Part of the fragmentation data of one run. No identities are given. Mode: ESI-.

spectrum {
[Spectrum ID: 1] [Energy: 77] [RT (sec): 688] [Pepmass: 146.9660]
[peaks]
61.9884(999)
45.9935(37)
}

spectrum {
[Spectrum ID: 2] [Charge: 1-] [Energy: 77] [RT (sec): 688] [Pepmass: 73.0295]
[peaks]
73.0295(999)
44.9983(26)
}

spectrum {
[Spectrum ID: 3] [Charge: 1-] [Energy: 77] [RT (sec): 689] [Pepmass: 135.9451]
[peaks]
135.9452(782)
109.9421(999)
66.0098(20)
}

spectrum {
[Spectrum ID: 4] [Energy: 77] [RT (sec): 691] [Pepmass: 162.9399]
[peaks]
135.9455(55)
119.0504(33)
118.9926(621)
116.9211(58)
66.0098(24)
61.9884(999)
56.9961(21)
45.9935(54)
42.0007(23)
}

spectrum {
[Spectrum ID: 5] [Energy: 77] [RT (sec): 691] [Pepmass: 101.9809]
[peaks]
91.0250(46)
88.9148(42)
61.9884(999)
45.9935(54)
}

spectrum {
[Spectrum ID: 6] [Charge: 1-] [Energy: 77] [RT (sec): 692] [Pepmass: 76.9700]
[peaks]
76.9701(999)
59.9673(75)
}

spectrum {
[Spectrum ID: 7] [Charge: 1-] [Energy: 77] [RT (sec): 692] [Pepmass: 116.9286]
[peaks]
116.9286(999)
99.9258(318)
}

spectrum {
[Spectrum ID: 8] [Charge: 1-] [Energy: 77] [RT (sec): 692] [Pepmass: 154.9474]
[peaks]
154.9474(999)
94.9805(38)
76.9701(208)
59.0138(725)
}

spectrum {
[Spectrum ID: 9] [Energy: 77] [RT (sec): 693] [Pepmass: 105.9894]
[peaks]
105.9894(292)
85.9704(34)
59.9965(999)
}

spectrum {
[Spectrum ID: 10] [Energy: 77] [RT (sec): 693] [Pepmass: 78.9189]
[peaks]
78.9189(999)
71.5267(14)
65.2421(15)
64.6886(16)
43.8436(16)
40.6889(14)
}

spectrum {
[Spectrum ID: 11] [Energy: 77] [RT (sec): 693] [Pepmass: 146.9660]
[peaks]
61.9884(999)
45.9935(30)
}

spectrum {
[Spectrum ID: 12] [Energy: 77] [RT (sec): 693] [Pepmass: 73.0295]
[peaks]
73.0295(999)
44.9982(24)
}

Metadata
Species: Mus musculus
Instrument: Thermo orbitrap exploris 240
Time: 2 h
Treatment: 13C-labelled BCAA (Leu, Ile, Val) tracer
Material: differentiated brown adipocytes
Genotype: control (empty vector)
Sample: Cell
Project: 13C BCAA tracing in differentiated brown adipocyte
